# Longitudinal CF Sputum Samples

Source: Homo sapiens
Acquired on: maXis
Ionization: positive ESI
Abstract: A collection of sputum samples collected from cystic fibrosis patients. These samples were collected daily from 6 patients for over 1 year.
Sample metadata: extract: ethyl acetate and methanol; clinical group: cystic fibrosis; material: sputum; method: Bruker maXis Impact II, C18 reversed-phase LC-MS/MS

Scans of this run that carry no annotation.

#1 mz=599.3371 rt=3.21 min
strong (>30%): 129.104 155.083 284.122 397.205 486.250 599.337
medium (5-30%): 102.059 110.076 120.082 136.078 171.114 187.070 187.107 200.102 201.121 215.137 240.134 242.149 243.135 256.124 258.121 268.173 272.153 285.125 299.170 369.208 370.207 487.257

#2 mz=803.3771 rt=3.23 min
strong (>30%): 242.112 415.252 424.217 472.270 537.190 555.198 559.308 573.209 668.284 669.290 686.300 803.378
medium (5-30%): 224.101 245.078 270.175 280.167 311.129 337.184 371.115 389.130 442.226 486.179 556.210 640.292 650.272 658.293 687.293 785.364

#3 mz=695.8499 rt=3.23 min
strong (>30%): 244.093 357.176 514.257 695.845
medium (5-30%): 216.098 228.178 229.153 231.114 246.098 323.202 358.170 414.189 421.667 438.231 452.251 471.265 497.227 500.281 567.267 574.299 596.297 613.325 675.350 678.340 687.345 687.846 693.351 694.306

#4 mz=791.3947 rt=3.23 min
strong (>30%): 435.188
medium (5-30%): 173.095 190.053 286.139 286.177 339.167 357.214 358.220 383.233 399.168 417.175 436.194 437.193 506.228 791.390
weak (<5%): 166.087 185.094 201.120 230.111 241.157 330.168 338.133 418.180 513.224 571.274 607.342 619.321 658.348

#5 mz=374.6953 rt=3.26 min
strong (>30%): 86.100 120.083 129.105 197.126 215.139 229.155 263.140
medium (5-30%): 91.060 102.058 115.078 116.073 129.065 131.117 132.099 136.076 143.120 157.133 158.118 170.119 183.117 196.140 198.133 217.080 225.125 230.158 243.133 245.075 261.155

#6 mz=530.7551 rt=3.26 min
strong (>30%): 116.075 120.083 201.124 215.139 229.121 229.156 268.137 287.096
medium (5-30%): 110.075 129.112 136.078 187.108 197.131 199.181 200.140 216.146 249.127 251.112 263.100 263.133 269.127 273.132 284.121 287.133 288.112 300.153 304.147 457.236

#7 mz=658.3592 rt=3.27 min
strong (>30%): 279.132 386.727 519.294 658.357
medium (5-30%): 215.141 229.153 230.110 245.077 263.141 280.144 299.171 387.229 430.225 435.250 442.262 468.248 481.287 488.270 494.227 504.285 509.256 519.807 542.286 544.270 567.303 617.345 655.379 656.346

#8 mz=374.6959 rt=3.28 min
strong (>30%): 120.083 129.104 215.138 229.156
medium (5-30%): 102.057 116.074 130.066 136.041 157.061 157.137 166.063 170.113 172.057 181.065 181.096 183.114 196.143 197.130 216.140 217.083 217.131 225.128 230.127 231.112 243.134 245.183 263.137 311.093

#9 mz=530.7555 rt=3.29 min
strong (>30%): 120.083 215.138 229.118 229.154 235.111 249.123 263.103 268.140 416.700 522.239 530.755
medium (5-30%): 116.073 185.091 187.109 201.122 213.162 228.131 240.147 253.092 263.139 270.109 288.082 300.158 373.168 399.176 415.205 463.708 472.212

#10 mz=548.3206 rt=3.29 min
strong (>30%): 173.097 199.179 201.122 215.137 227.175 229.116 243.129 302.135 303.140 415.219 539.314
medium (5-30%): 132.106 143.122 166.085 183.116 197.127 213.122 229.155 230.157 231.095 245.185 258.151 306.146 358.213 398.212 416.217 539.815 546.310

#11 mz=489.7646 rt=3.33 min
strong (>30%): 120.082 187.106 201.122 215.138 243.132 245.078 245.185
medium (5-30%): 86.100 132.102 136.076 155.081 183.114 197.128 202.125 217.083 223.155 227.065 229.120 229.155 242.149 244.093 251.155 258.147 260.158 263.139 312.155 343.157 357.170

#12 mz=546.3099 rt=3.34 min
strong (>30%): 145.100 173.093 201.123 215.141 302.136
medium (5-30%): 102.057 119.084 136.078 146.102 157.101 159.090 166.087 169.060 173.062 173.126 174.132 187.108 197.130 203.103 226.122 229.157 240.099 243.135 244.132 249.135 263.103 301.114 331.134

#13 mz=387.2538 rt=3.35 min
strong (>30%): 120.083 173.130 242.189 253.165 263.137 268.171 270.189 287.220 290.716 304.715 387.255
medium (5-30%): 86.103 110.071 112.091 129.102 136.076 143.117 171.111 187.108 201.093 224.174 225.173 228.167 247.186 256.188 291.225 370.288 382.289

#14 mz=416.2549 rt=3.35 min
strong (>30%): 86.101 129.103 143.118 156.078 200.140 201.122 229.154 284.122 355.279 383.274
medium (5-30%): 110.072 120.082 136.077 155.083 171.116 183.113 199.113 212.090 225.173 229.118 231.117 240.134 245.187 253.160 270.195 300.152 356.285 384.277

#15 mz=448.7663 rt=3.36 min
strong (>30%): 120.084 136.077 143.119 173.128 201.124 392.224 448.764
medium (5-30%): 110.072 166.085 171.115 173.093 187.105 203.068 223.117 230.122 235.114 239.145 245.187 251.109 263.135 270.180 279.165 302.151 318.699 327.701 392.728 393.224 447.246

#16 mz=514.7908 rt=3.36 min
strong (>30%): 215.140 229.114 243.131 286.175 312.196 357.175 457.199 458.250 512.317 514.789
medium (5-30%): 86.100 129.106 157.101 185.094 187.142 201.125 216.140 226.081 229.159 233.152 244.135 251.152 286.135 287.113 360.146 443.192 456.244 506.287

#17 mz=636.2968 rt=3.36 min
strong (>30%): 187.106 201.124 215.137 229.117
medium (5-30%): 120.079 129.104 159.093 185.132 186.128 213.084 226.151 229.156 242.151 243.106 244.091 270.141 286.197 301.139 328.130 342.198 357.175 358.176 374.137 389.131 390.177 398.280 633.347 634.389

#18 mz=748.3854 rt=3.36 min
strong (>30%): 129.104 229.153 245.075 276.169 392.140 748.383
medium (5-30%): 120.083 196.064 199.073 201.126 217.088 225.115 229.122 230.115 231.100 266.150 298.136 303.115 357.246 374.136 402.152 504.113 520.233 591.409 592.426 617.210 638.783 639.781

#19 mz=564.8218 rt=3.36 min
strong (>30%): 136.077 215.140 249.158 277.152 318.130 391.231
medium (5-30%): 159.087 171.075 187.107 189.085 212.099 219.081 229.119 229.151 243.139 245.182 250.159 281.121 300.118 326.143 343.230 368.207 380.192 398.211 427.253 431.216 439.222 482.276

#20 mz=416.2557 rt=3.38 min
strong (>30%): 110.074 129.103 156.078 200.137 284.123 300.154 355.279 383.275
medium (5-30%): 86.100 143.118 155.081 171.112 172.071 187.075 189.123 201.125 215.139 228.133 231.122 242.196 243.139 245.185 270.191 284.170 355.205 356.279 376.205 384.277

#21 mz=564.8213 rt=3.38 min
strong (>30%): 136.076 215.138 249.159 277.153 278.155 300.118 318.126 348.188 426.746 431.211 439.229 564.823
medium (5-30%): 129.105 171.076 212.104 229.154 243.135 245.182 263.138 326.146 380.193 391.230 391.730 403.214 510.257 511.269 562.322 563.309

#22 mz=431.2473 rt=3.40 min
strong (>30%): 86.100 110.074 120.084 173.129 201.124 223.154
medium (5-30%): 84.049 129.106 132.103 143.122 157.133 159.084 170.101 183.117 186.091 188.071 197.129 199.085 200.141 202.106 203.137 205.096 216.123 225.105 227.114 229.081 285.143 298.143

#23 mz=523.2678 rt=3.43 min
strong (>30%): 143.118 197.131 229.155 260.106 345.196
medium (5-30%): 104.058 120.084 127.089 129.105 136.076 150.058 171.112 175.087 199.181 201.122 203.083 215.137 216.096 229.116 243.131 244.102 245.075 262.107 263.139 279.132 302.155 320.135 346.198

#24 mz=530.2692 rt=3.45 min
strong (>30%): 120.083 166.085 249.124 253.115
medium (5-30%): 86.099 113.073 116.075 121.087 171.115 186.090 187.109 199.072 199.107 201.124 207.114 215.141 217.084 235.106 240.151 250.126 251.113 254.122 268.141 269.129 277.118 300.155 346.139 530.269

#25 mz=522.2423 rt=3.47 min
strong (>30%): 120.082 127.093 143.119 175.088 203.086 260.106
medium (5-30%): 104.059 129.063 130.067 136.077 150.061 159.095 167.048 171.078 189.070 199.054 215.137 216.101 217.080 225.131 243.113 244.099 249.125 261.106 263.143 284.153 298.145 345.191

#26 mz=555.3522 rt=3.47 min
strong (>30%): 555.353
medium (5-30%): 84.085 86.101 120.085 129.103 130.088 147.115 150.059 155.079 201.128 211.143 215.138 218.150 227.169 229.156 253.131 254.144 258.145 276.139 297.155 298.159 325.147 339.203 371.226 398.240 426.237 438.226 439.233

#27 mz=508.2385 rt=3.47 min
strong (>30%): 110.074 120.083 159.095 184.074 201.122 202.080 229.157 230.076 284.118
medium (5-30%): 86.099 88.042 130.067 136.076 143.046 156.079 166.085 173.127 183.114 185.062 195.119 213.161 215.079 215.139 229.120 231.081 238.123 279.170 281.117

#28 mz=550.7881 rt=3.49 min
strong (>30%): 201.123 215.139 229.118 229.157 258.143 295.165 297.154 325.151 371.229 438.228 463.756 550.787
medium (5-30%): 120.083 129.105 166.087 187.105 230.159 263.139 279.164 286.137 306.141 326.150 343.229 367.217 386.200 454.258 468.258 541.775

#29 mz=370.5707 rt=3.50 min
strong (>30%): 120.083 129.104 155.083 157.110 197.128 242.194 270.193 284.123 355.281
medium (5-30%): 102.062 110.076 130.084 157.133 159.090 181.069 183.157 195.081 212.113 215.142 217.081 218.152 225.168 235.114 256.128 271.190 284.179 300.154 307.681

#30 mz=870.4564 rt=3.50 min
strong (>30%): 398.164 497.236 628.327 629.325 739.362 870.455
medium (5-30%): 213.084 229.154 243.132 330.132 341.216 370.159 380.159 399.161 414.226 469.234 480.210 529.261 611.301 612.294 622.277 630.336 640.294 641.302 711.354 721.338 740.358 741.358

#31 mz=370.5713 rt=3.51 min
strong (>30%): 129.105 155.083 157.108 218.149 225.170 242.198 270.191 284.124 355.281
medium (5-30%): 84.085 86.102 110.074 112.089 116.074 120.083 127.092 155.114 157.137 159.081 166.086 183.150 187.069 195.090 197.130 235.115 240.129 269.205 356.280

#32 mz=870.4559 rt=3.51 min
strong (>30%): 497.232 628.327 629.330 870.460
medium (5-30%): 213.084 263.137 286.169 287.133 398.164 399.173 469.237 498.229 512.227 611.299 622.278 626.272 640.302 641.286 721.350 722.360 739.359 740.375 868.452
weak (<5%): 414.241 415.211 479.219 711.363 852.450

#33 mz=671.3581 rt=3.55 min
strong (>30%): 201.126 215.140 227.102 229.118 326.169 443.246 444.254
medium (5-30%): 86.100 118.089 120.083 129.101 130.060 159.092 183.113 187.109 187.150 199.104 228.109 229.156 234.124 244.174 251.122 277.121 327.170 362.186 397.251 455.219 513.282

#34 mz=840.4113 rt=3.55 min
strong (>30%): 840.411
medium (5-30%): 183.154 197.136 211.148 239.103 283.157 286.136 293.112 310.206 350.135 374.205 445.279 446.291 473.272 481.203 503.247 528.306 531.204 538.208 555.355 557.118 584.334 592.313 602.314 603.322 659.339 742.345 822.415

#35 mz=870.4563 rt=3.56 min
strong (>30%): 398.164 497.235 628.329 629.337 739.362 870.453
medium (5-30%): 213.089 229.156 243.133 270.109 285.154 287.133 380.152 399.169 469.235 480.207 610.310 611.301 622.282 630.332 640.295 641.296 642.305 711.368 721.345 722.346 740.364 852.435

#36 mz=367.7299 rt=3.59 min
strong (>30%): 235.118 306.154
medium (5-30%): 84.084 86.103 105.073 110.073 120.081 121.087 130.067 143.118 157.138 159.091 162.103 166.061 173.134 191.099 201.117 207.124 209.102 219.082 225.193 227.138 236.122 249.114 304.173 307.164 350.180
weak (<5%): 210.105

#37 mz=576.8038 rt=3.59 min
strong (>30%): 263.138 391.197 404.755 484.321
medium (5-30%): 86.097 185.054 187.108 201.126 212.103 215.136 226.121 229.120 229.155 243.130 261.161 263.092 345.097 396.244 405.258 445.245 461.779 485.324 503.269 521.149 556.196 568.792 574.254 575.303

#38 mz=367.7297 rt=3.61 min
strong (>30%): 235.119
medium (5-30%): 86.102 110.075 120.084 138.067 157.136 158.138 166.063 166.086 167.091 173.129 181.106 207.123 209.103 236.120 304.173 306.153 322.194 339.098
weak (<5%): 136.080 174.132 213.124 240.133 251.140 289.131 305.137 322.304 324.143

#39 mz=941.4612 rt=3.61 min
strong (>30%): 741.344 742.346 941.459
medium (5-30%): 183.148 211.143 293.116 374.206 411.259 503.248 504.251 531.207 560.271 574.319 575.319 685.347 703.366 704.366 743.346 760.389
weak (<5%): 136.072 201.124 298.173 350.134 375.212 532.215 532.276 546.314 686.356

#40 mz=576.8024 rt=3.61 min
strong (>30%): 404.756 484.323 485.322
medium (5-30%): 86.100 120.083 185.055 203.065 205.098 215.136 229.117 229.152 231.065 235.108 309.082 315.171 327.094 345.101 357.172 391.195 405.257 445.253 461.769 524.777 539.181 559.273 567.808 568.288 575.290

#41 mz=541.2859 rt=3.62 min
strong (>30%): 169.096 229.155 286.176 316.184
medium (5-30%): 120.082 129.103 141.103 159.090 185.090 201.128 215.139 223.154 229.122 243.133 251.147 252.151 287.181 295.156 296.168 298.140 383.223 387.219 389.697 417.213 438.221 445.204 471.275 538.783

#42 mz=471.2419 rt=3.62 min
strong (>30%): 120.083 136.076 173.129 183.150 185.163 197.128 201.122 215.137 229.119 231.169 233.163 243.134 446.259
medium (5-30%): 86.099 102.057 129.105 181.097 182.082 183.118 199.106 199.178 200.137 211.143 229.153 245.188 248.160 428.245 447.270

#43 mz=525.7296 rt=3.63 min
strong (>30%): 129.103 130.066 159.093 199.088 201.123 215.138 240.135 260.198 273.132 517.215 525.727
medium (5-30%): 84.083 86.101 104.055 120.084 132.102 136.077 185.109 187.106 229.155 256.110 279.170 284.101 301.129 302.137 389.239 508.710 520.282

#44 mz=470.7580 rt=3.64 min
strong (>30%): 120.083 215.139 233.164 243.134 446.261
medium (5-30%): 86.098 129.104 136.077 147.111 171.116 185.092 197.127 200.135 207.111 228.133 229.116 229.152 230.148 231.171 248.161 261.159 282.145 324.191 342.202 349.207 407.175 447.265 468.367

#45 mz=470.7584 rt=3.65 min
strong (>30%): 120.083 233.164 446.259
medium (5-30%): 86.100 121.085 129.105 181.098 183.149 199.111 200.137 201.121 207.113 215.139 228.131 229.121 230.151 234.167 243.131 248.161 261.156 282.141 331.195 348.195 349.205 428.249 447.262 448.268
weak (<5%): 300.152

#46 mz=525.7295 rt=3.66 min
strong (>30%): 129.104 215.138 229.157 245.076 273.135
medium (5-30%): 104.054 120.083 130.068 136.076 169.078 170.062 183.149 200.141 201.126 239.078 240.136 249.098 260.194 274.125 279.170 301.128 358.153 362.101 362.190 454.227 460.684 491.138 508.697

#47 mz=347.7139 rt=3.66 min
strong (>30%): 110.073 178.133 223.154 251.150 344.168
medium (5-30%): 86.099 111.074 120.081 132.103 136.078 138.067 157.132 158.138 179.131 181.118 201.123 203.139 207.113 224.156 233.142 242.152 252.149 268.174 298.161 302.163 303.157 316.174 323.180

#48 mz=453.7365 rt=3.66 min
strong (>30%): 86.099 120.083 136.077 159.091 173.127 201.122 202.084 212.100 226.155 227.101 229.154 230.076 245.079 263.092 271.172 281.107 286.157 297.154 298.143 417.240 421.265 422.236 451.225
medium (5-30%): 197.131 269.124 277.119 288.199 452.230

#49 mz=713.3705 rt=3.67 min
strong (>30%): 284.121 314.144 370.208 427.231 482.258 486.262 713.367
medium (5-30%): 101.075 155.085 201.125 215.133 229.153 235.117 259.108 261.154 285.131 315.158 327.134 364.179 377.211 397.204 483.261 487.258 510.287 511.248 597.324 603.312 711.393

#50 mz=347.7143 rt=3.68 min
strong (>30%): 120.082 178.136 223.158 251.147 344.169
medium (5-30%): 86.100 103.057 110.075 132.105 136.078 138.066 142.108 179.130 224.159 225.122 233.139 242.146 248.112 250.165 252.150 254.156 302.158 303.162 320.678 323.683 345.175
weak (<5%): 185.128 313.190

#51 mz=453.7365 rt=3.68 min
strong (>30%): 120.085 173.128 201.124 229.151 230.075 249.126 269.123 288.204 417.244 451.224
medium (5-30%): 86.101 136.076 166.085 184.072 185.093 202.080 219.147 228.137 263.104 277.113 280.122 281.110 309.156 343.159 351.698 358.169 379.193 433.224
